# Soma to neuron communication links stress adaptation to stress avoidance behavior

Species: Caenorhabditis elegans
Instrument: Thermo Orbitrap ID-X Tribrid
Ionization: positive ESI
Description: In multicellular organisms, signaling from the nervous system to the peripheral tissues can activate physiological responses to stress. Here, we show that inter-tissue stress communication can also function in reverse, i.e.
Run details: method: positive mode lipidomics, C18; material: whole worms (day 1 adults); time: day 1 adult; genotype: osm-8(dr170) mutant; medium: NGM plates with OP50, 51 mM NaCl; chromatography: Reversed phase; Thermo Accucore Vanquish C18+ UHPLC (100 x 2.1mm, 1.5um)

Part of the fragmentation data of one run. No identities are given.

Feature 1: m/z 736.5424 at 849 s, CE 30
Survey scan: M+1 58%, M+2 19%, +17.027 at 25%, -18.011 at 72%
495.267 100.0%, 607.388 71.3%,
551.335 70.3%, 663.447 57.5%,
646.407 34.4%, 127.910 32.6%

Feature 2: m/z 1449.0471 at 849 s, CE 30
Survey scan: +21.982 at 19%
184.073 100.0%, 185.078 6.8%,
283.656 5.2%, 498.285 4.7%

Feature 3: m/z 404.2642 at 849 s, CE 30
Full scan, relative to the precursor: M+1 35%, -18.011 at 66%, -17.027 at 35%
88.112 100.0%, 372.988 57.4%,
179.106 56.2%, 377.170 52.8%

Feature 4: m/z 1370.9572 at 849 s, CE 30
607.391 100.0%, 551.329 92.8%,
663.454 82.8%, 495.266 73.6%,
664.457 73.0%, 608.394 72.0%,
552.332 60.2%, 496.269 28.6%,
439.201 7.1%, 665.460 4.0%

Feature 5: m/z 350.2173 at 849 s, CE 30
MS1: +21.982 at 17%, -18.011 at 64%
157.977 100.0%, 60.954 99.0%,
180.216 99.0%, 142.119 87.5%

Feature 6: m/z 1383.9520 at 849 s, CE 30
1054.644 100.0%, 1015.839 98.1%,
1338.707 94.2%, 872.717 92.8%,
704.703 86.9%, 589.265 86.4%,
219.799 85.7%, 1274.251 85.1%,
1375.217 84.4%, 523.362 83.3%,
1202.298 81.6%, 899.162 81.0%,
209.163 79.8%, 747.223 79.2%,
321.299 78.6%, 271.907 77.0%,
410.014 75.9%, 386.996 75.5%,
1074.514 75.2%, 386.930 74.9%,
405.393 74.1%, 318.096 73.6%

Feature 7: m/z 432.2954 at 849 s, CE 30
88.112 100.0%, 376.190 55.2%,
295.194 48.0%, 132.841 45.0%

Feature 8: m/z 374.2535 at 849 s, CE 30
208.311 100.0%, 85.793 98.9%,
264.251 95.9%, 233.596 95.6%,
156.289 91.8%, 225.032 88.5%,
106.058 85.8%

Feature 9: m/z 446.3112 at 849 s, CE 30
88.112 100.0%, 73.798 98.2%,
53.905 96.1%, 82.749 93.3%,
59.716 89.8%, 62.537 89.7%,
92.460 85.4%

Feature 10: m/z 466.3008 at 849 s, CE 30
94.938 100.0%, 165.424 99.8%,
115.656 98.9%, 64.813 94.4%,
57.460 93.9%, 101.389 92.2%,
57.162 92.1%

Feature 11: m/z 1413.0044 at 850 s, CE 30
280.912 100.0%, 763.807 99.9%,
163.064 98.3%, 606.601 92.4%

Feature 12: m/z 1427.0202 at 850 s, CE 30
932.083 100.0%, 202.246 94.4%,
765.019 88.0%, 414.324 81.1%

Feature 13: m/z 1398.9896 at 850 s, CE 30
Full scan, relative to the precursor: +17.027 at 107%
583.036 100.0%, 348.655 80.2%

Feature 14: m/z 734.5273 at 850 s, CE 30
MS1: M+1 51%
184.073 100.0%, 620.596 70.9%,
194.243 63.2%, 230.940 54.5%

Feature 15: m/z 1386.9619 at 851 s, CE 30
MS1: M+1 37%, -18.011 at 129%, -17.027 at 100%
607.391 100.0%, 552.337 57.5%,
419.217 52.3%, 664.447 47.8%,
265.712 45.4%, 803.936 45.0%,
506.598 40.4%

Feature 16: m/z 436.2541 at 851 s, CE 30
149.024 100.0%, 139.163 67.4%,
65.308 59.6%, 101.378 59.5%,
145.249 56.9%, 73.066 56.8%,
154.800 56.6%

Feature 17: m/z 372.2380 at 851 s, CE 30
138.839 100.0%, 87.065 92.8%,
277.849 88.2%, 82.968 87.4%,
51.983 81.3%

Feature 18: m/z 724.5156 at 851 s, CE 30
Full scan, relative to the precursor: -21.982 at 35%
496.271 100.0%, 609.394 76.4%,
608.401 49.3%, 665.452 47.9%,
497.272 46.5%, 552.337 43.5%,
551.328 34.8%, 685.159 34.3%,
478.352 29.6%, 403.495 28.8%,
77.059 27.9%

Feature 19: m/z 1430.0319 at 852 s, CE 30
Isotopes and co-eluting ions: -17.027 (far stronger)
627.532 100.0%, 341.306 40.7%,
685.438 15.4%, 155.327 11.2%

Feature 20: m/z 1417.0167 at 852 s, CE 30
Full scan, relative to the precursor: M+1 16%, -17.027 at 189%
612.539 100.0%, 611.542 41.2%,
613.545 35.2%, 244.759 15.7%

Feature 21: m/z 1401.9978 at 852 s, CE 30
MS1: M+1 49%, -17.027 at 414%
1229.315 100.0%, 446.497 99.9%,
174.487 92.7%

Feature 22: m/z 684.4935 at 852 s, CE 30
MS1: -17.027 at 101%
498.272 100.0%, 554.338 97.3%,
611.404 77.0%, 555.343 64.5%,
497.270 58.3%, 667.466 50.1%,
499.274 41.5%, 363.289 38.9%,
361.275 35.5%, 608.337 28.0%,
533.292 27.6%, 350.381 24.9%,
411.985 24.8%

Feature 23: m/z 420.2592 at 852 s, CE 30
65.780 100.0%, 152.765 85.5%,
131.143 81.2%

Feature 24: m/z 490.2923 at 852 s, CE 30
72.044 100.0%, 60.885 11.1%,
266.060 9.1%, 323.878 8.8%

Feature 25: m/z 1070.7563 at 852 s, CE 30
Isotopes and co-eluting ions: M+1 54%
226.427 100.0%, 139.215 94.8%,
350.292 94.8%, 145.104 89.2%,
184.288 85.4%, 166.326 83.5%

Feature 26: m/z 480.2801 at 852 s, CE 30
159.849 100.0%, 464.266 90.1%,
377.834 89.7%, 250.890 84.0%,
74.026 76.6%

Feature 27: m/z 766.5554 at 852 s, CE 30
102.128 100.0%, 103.131 25.9%

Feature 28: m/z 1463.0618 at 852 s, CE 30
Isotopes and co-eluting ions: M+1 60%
184.073 100.0%, 800.619 14.3%,
1331.308 14.1%, 380.235 11.9%,
552.586 10.6%, 469.380 10.6%,
844.130 10.2%

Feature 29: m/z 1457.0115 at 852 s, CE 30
462.005 100.0%, 805.598 89.1%,
184.072 84.4%

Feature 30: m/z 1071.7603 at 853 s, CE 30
927.534 100.0%, 599.525 98.0%,
848.054 91.7%, 251.105 89.7%,
123.116 72.2%

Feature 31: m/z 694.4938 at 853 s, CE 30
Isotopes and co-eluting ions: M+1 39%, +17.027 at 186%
551.326 100.0%, 495.265 97.5%,
607.391 79.2%, 663.456 34.5%,
496.266 12.1%, 608.398 10.4%,
150.001 9.5%, 437.746 8.8%,
278.061 8.0%, 85.086 7.8%

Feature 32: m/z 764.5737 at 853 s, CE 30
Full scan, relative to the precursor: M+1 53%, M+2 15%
102.128 100.0%

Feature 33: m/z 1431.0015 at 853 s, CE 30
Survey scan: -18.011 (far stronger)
627.535 100.0%, 341.304 41.3%,
628.540 10.4%, 686.438 5.9%,
203.180 5.0%

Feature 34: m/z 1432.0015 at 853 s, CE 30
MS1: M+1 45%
627.535 100.0%, 628.537 84.3%,
341.305 53.9%, 342.310 17.1%,
203.179 9.2%, 330.278 6.9%,
931.548 6.8%, 624.242 6.6%,
826.254 6.3%, 230.111 6.3%

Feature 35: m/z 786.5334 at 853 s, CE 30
184.073 100.0%

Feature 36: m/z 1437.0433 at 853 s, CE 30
184.074 100.0%, 295.119 59.4%,
912.488 54.4%

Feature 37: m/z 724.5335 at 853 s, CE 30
609.398 100.0%, 552.336 86.2%,
553.333 61.0%, 497.273 56.5%,
496.269 53.7%, 495.265 42.5%,
608.400 36.6%, 248.951 27.0%,
525.840 26.3%, 76.001 25.2%

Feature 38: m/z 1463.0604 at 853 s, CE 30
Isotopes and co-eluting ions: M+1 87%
184.073 100.0%, 181.482 11.6%,
494.618 10.4%, 210.648 10.2%,
433.752 10.1%

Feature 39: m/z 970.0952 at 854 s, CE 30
302.824 100.0%, 421.085 95.3%,
118.853 82.9%, 128.597 75.8%

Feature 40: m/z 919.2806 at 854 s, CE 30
906.195 100.0%, 126.379 95.8%,
209.065 92.3%, 344.688 88.4%

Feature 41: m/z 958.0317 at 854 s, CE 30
345.930 100.0%, 193.040 93.9%,
124.742 90.7%, 879.652 89.4%

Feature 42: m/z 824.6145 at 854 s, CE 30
184.073 100.0%

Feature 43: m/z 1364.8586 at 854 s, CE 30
701.410 100.0%, 702.416 72.2%,
186.753 21.4%, 153.395 18.9%,
212.605 17.5%, 151.697 16.0%

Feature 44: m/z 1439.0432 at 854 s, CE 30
184.072 100.0%, 444.787 21.6%,
499.741 21.4%, 170.671 19.4%

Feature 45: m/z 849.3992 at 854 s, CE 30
832.401 100.0%, 184.074 88.3%,
487.866 61.8%, 266.140 57.2%,
179.180 54.4%, 399.241 54.2%,
567.962 54.2%

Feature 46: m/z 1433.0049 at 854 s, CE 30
628.540 100.0%, 627.537 97.0%,
629.549 95.7%, 341.305 69.0%,
342.311 53.0%, 473.195 29.5%,
770.494 26.8%, 1022.360 26.5%

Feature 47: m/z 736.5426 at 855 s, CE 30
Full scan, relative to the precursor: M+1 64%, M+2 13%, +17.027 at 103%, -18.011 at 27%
551.331 100.0%, 495.265 96.6%,
607.392 71.9%, 663.456 49.2%,
392.713 21.0%

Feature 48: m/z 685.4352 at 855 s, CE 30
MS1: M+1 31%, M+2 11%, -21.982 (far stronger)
685.436 100.0%, 76.160 5.6%

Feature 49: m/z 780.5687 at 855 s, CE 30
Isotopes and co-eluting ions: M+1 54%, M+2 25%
118.122 100.0%

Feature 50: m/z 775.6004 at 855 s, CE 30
184.073 100.0%

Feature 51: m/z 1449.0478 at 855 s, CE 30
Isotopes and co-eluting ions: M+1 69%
184.073 100.0%, 1444.693 18.3%,
178.029 17.3%, 1297.031 16.8%

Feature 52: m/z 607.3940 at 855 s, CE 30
496.269 100.0%, 495.266 40.6%,
440.206 34.0%, 552.331 30.4%,
439.203 22.6%, 383.140 8.1%,
384.144 7.0%, 551.328 6.6%

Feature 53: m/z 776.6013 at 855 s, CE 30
184.073 100.0%, 185.077 10.9%

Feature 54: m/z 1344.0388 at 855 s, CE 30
551.328 100.0%, 607.391 100.0%,
608.394 87.5%, 495.266 78.2%,
552.332 71.3%, 663.453 67.9%,
664.457 67.6%, 496.269 44.0%,
439.203 8.7%, 609.396 7.1%,
665.462 6.8%, 553.334 4.6%,
440.207 4.6%

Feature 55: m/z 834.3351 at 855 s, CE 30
184.074 100.0%, 171.149 62.5%,
200.053 57.3%, 606.039 55.9%

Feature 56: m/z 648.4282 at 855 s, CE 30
202.178 100.0%, 144.131 73.4%

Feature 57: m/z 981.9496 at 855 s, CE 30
298.643 100.0%, 174.789 85.2%,
337.510 84.6%, 204.174 84.4%

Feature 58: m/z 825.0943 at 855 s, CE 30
184.073 100.0%

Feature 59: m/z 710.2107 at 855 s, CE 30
552.331 100.0%, 496.269 89.0%,
608.394 83.6%, 664.457 43.1%,
495.266 38.8%, 551.328 27.7%,
553.335 24.6%, 609.398 23.5%,
497.272 17.3%, 607.391 14.1%,
665.461 13.1%, 440.206 11.1%,
439.203 8.7%

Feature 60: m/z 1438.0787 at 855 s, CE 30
184.073 100.0%, 532.929 15.9%,
356.311 13.2%
